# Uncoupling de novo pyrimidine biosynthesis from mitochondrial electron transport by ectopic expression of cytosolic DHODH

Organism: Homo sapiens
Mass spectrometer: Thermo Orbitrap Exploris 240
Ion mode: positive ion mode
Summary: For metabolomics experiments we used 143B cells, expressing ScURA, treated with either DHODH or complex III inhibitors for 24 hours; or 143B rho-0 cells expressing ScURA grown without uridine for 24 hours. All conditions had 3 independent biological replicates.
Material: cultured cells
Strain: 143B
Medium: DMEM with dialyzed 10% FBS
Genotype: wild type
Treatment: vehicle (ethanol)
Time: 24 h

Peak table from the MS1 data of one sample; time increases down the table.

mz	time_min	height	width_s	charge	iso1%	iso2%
316.904	8.81	1.8e5	27	-	-	-
712.223	8.81	1.8e5	8	-	-	-
838.840	8.81	6.8e4	14	-	-	-
335.074	8.82	3.8e5	12	1	11	-
618.450	8.82	2.6e5	37	-	-	-
522.203	8.82	1.6e5	35	-	-	-
767.163	8.82	9.1e4	6	-	-	-
824.097	8.82	7.7e4	14	-	-	-
828.010	8.82	7.0e4	8	-	-	-
766.854	8.84	3.1e5	10	-	-	-
830.508	8.84	2.7e5	16	-	-	-
766.546	8.84	2.6e5	7	-	-	-
338.076	8.84	1.7e5	9	-	-	-
391.884	8.84	9.9e4	29	-	-	-
711.793	8.84	9.2e4	19	2	115	-
145.985	8.84	8.5e4	28	-	-	-
400.901	8.84	7.4e4	22	-	-	-
103.956	8.84	6.9e4	21	-	-	-
830.592	8.85	2.5e5	14	-	-	-
766.623	8.85	2.1e5	17	-	-	-
712.151	8.85	1.9e5	13	-	-	-
766.469	8.85	1.5e5	4	-	-	-
830.926	8.85	9.6e4	9	-	-	-
838.672	8.85	8.0e4	10	-	-	-
838.756	8.85	7.8e4	12	-	-	-
409.941	8.87	2.8e5	12	-	-	-
766.700	8.87	2.8e5	19	-	-	-
588.869	8.87	1.9e5	12	-	-	-
712.080	8.87	1.9e5	10	-	-	-
767.009	8.87	1.5e5	12	-	-	-
188.958	8.87	1.2e5	23	-	-	-
719.936	8.87	8.7e4	17	-	-	-
116.011	8.89	7.3e5	12	-	-	-
392.915	8.89	5.0e5	12	-	-	-
294.938	8.89	4.3e5	12	-	-	-
414.884	8.89	3.9e5	16	1	14	11
830.675	8.89	3.1e5	10	-	-	-
507.918	8.89	2.8e5	12	-	-	-
490.892	8.89	2.7e5	14	-	-	-
830.424	8.89	2.5e5	14	3	87	-
311.965	8.89	2.4e5	14	-	-	-
213.988	8.89	1.7e5	14	-	-	-
830.341	8.89	1.3e5	12	-	-	-
448.835	8.89	1.1e5	31	-	-	-
528.839	8.89	1.1e5	26	-	-	-
720.223	8.89	1.0e5	20	-	-	-
703.872	8.89	8.6e4	21	-	-	-
294.905	8.89	8.4e4	27	-	-	-
295.903	8.89	7.2e4	20	-	-	-
474.948	8.90	5.3e5	16	1	8	42
193.998	8.90	3.1e5	20	-	-	-
712.008	8.90	1.9e5	23	-	-	-
605.895	8.90	1.7e5	12	-	-	-
357.934	8.90	1.5e5	14	-	-	-
711.865	8.90	1.4e5	13	2	76	-
262.140	8.90	9.7e4	12	-	-	-
373.912	8.90	9.3e4	23	-	-	-
392.882	8.90	9.1e4	22	-	-	-
335.932	8.90	8.8e4	25	-	-	-
686.846	8.90	7.8e4	16	-	-	-
274.948	8.90	6.9e4	24	-	-	-
376.971	8.92	6.5e5	17	1	8	46
430.862	8.92	3.0e5	31	-	-	-
766.777	8.92	2.9e5	11	-	-	-
293.907	8.92	1.8e5	23	-	-	-
332.885	8.92	1.1e5	21	-	-	-
140.011	8.93	1.3e5	15	-	-	-
275.935	8.93	9.2e4	22	-	-	-
413.897	8.93	8.3e4	26	-	-	-
833.209	8.95	7.4e4	8	-	-	-
205.082	8.96	2.1e5	9	-	-	-
258.663	8.98	1.6e5	16	2	52	-
767.086	8.98	1.3e5	7	-	-	-
276.155	8.98	1.0e5	10	-	-	-
500.023	8.98	7.1e4	9	-	-	-
278.994	9.00	3.5e5	21	-	-	-
240.144	9.00	1.8e5	51	-	-	-
139.988	9.00	1.5e5	16	-	-	-
207.005	9.00	1.3e5	8	-	-	-
283.190	9.00	8.0e4	95	-	-	-
109.028	9.01	3.5e5	8	-	-	-
280.990	9.01	1.9e5	18	-	-	-
850.284	9.01	1.1e5	6	-	-	-
160.043	9.01	8.0e4	19	-	-	-
320.021	9.03	1.3e5	19	-	-	-
299.258	9.04	1.8e5	372	-	-	-
241.180	9.04	7.0e4	337	-	-	-
360.140	9.04	7.0e4	8	-	-	-
120.966	9.06	8.4e4	14	-	-	-
823.930	9.07	1.1e5	8	-	-	-
191.066	9.09	6.8e5	8	-	-	-
198.953	9.09	3.1e5	19	-	-	-
460.825	9.09	1.4e5	12	-	-	-
777.573	9.09	1.3e5	16	-	-	-
283.019	9.10	6.1e5	10	-	-	-
358.876	9.10	1.2e5	12	-	-	-
833.423	9.10	9.8e4	12	-	-	-
240.925	9.10	7.6e4	11	-	-	-
261.037	9.12	7.3e5	9	-	-	-
219.005	9.12	4.4e5	8	-	-	-
777.341	9.12	3.4e5	17	-	-	-
237.016	9.12	3.1e5	8	-	-	-
777.495	9.12	1.8e5	20	-	-	-
711.936	9.12	1.5e5	13	-	-	-
142.948	9.12	1.2e5	12	-	-	-
209.059	9.12	1.1e5	13	-	-	-
414.897	9.12	9.2e4	15	-	-	-
218.943	9.12	8.8e4	13	-	-	-
278.064	9.12	8.1e4	16	-	-	-
313.030	9.14	2.3e5	8	-	-	-
833.065	9.14	1.1e5	9	-	-	-
212.087	9.14	8.3e4	21	-	-	-
705.940	9.15	5.1e5	40	-	-	-
273.037	9.15	4.3e5	11	-	-	-
823.596	9.15	1.4e5	22	-	-	-
306.095	9.15	1.1e5	8	-	-	-
213.093	9.15	1.0e5	21	-	-	-
422.036	9.17	8.6e5	16	1	12	-
589.044	9.17	3.9e5	10	1	19	-
617.698	9.17	3.8e5	37	-	-	-
665.040	9.17	2.6e5	10	-	-	-
567.062	9.17	2.3e5	11	-	-	-
823.763	9.17	1.4e5	16	-	-	-
755.048	9.17	1.0e5	12	-	-	-
507.978	9.17	9.6e4	9	-	-	-
842.453	9.17	9.5e4	13	-	-	-
706.083	9.18	7.0e5	38	-	-	-
776.955	9.18	3.5e5	8	-	-	-
842.286	9.18	2.2e5	15	-	-	-
247.227	9.18	2.2e5	379	-	-	-
502.987	9.18	1.4e5	13	-	-	-
828.591	9.18	1.2e5	9	-	-	-
122.027	9.18	8.2e4	37	-	-	-
647.937	9.18	8.0e4	26	-	-	-
827.756	9.18	7.2e4	8	-	-	-
64.899	9.20	1.0e5	11	-	-	-
314.269	9.20	9.9e4	339	-	-	-
621.695	9.20	9.6e4	18	-	-	-
754.956	9.20	9.3e4	9	-	-	-
897.300	9.20	7.4e4	5	-	-	-
136.062	9.21	1.2e6	14	-	-	-
706.226	9.21	7.9e5	39	-	-	-
777.110	9.21	4.7e5	21	-	-	-
710.078	9.21	4.6e5	14	-	-	-
683.967	9.21	2.4e5	18	-	-	-
621.570	9.21	1.7e5	17	-	-	-
709.649	9.21	1.7e5	9	-	-	-
823.428	9.21	1.6e5	15	-	-	-
827.923	9.21	1.5e5	23	-	-	-
777.727	9.21	1.3e5	17	-	-	-
394.316	9.21	8.3e4	37	-	-	-
754.865	9.21	7.7e4	16	-	-	-
234.185	9.21	7.6e4	42	-	-	-
209.154	9.21	6.9e4	116	-	-	-
706.369	9.23	4.9e5	38	-	-	-
710.221	9.23	3.7e5	17	-	-	-
725.926	9.23	3.2e5	19	-	-	-
710.365	9.23	2.4e5	12	-	-	-
348.070	9.23	2.1e5	12	-	-	-
508.028	9.23	2.0e5	11	-	-	-
212.101	9.23	1.7e5	12	-	-	-
703.957	9.23	1.4e5	12	-	-	-
712.079	9.23	1.3e5	7	-	-	-
105.074	9.23	1.1e5	58	-	-	-
267.144	9.23	9.5e4	359	-	-	-
507.971	9.23	7.3e4	13	-	-	-
172.133	9.23	7.2e4	148	-	-	-
237.185	9.23	7.0e4	163	-	-	-
570.999	9.24	5.6e5	10	-	-	-
605.980	9.24	5.3e5	14	1	11	-
627.949	9.24	3.1e5	13	1	19	-
291.130	9.24	2.9e5	12	-	-	-
564.920	9.24	2.1e5	13	-	-	-
714.393	9.24	1.9e5	7	-	-	-
525.030	9.24	1.5e5	12	-	-	-
706.799	9.24	1.4e5	22	-	-	-
662.898	9.24	1.1e5	15	-	-	-
127.001	9.24	1.0e5	11	-	-	-
755.412	9.24	8.5e4	9	-	-	-
298.097	9.24	8.4e4	22	-	-	-
659.980	9.24	7.8e4	7	-	-	-
529.973	9.26	9.5e5	11	1	21	15
709.935	9.26	5.0e5	13	-	-	-
186.016	9.26	4.3e5	10	-	-	-
828.090	9.26	2.1e5	8	-	-	-
710.508	9.26	2.0e5	9	-	-	-
828.256	9.26	1.9e5	12	-	-	-
247.094	9.26	1.9e5	15	-	-	-
621.319	9.26	1.8e5	10	-	-	-
97.991	9.26	1.7e5	15	-	-	-
693.012	9.26	1.7e5	8	-	-	-
755.139	9.26	1.3e5	18	-	-	-
621.194	9.26	1.3e5	23	-	-	-
99.055	9.26	9.9e4	50	-	-	-
586.977	9.26	9.2e4	11	-	-	-
97.028	9.26	7.7e4	15	-	-	-
73.028	9.26	7.3e4	162	-	-	-
397.165	9.28	1.1e6	22	1	16	5
265.112	9.28	7.8e5	31	1	14	-
484.277	9.28	4.4e5	12	1	24	-
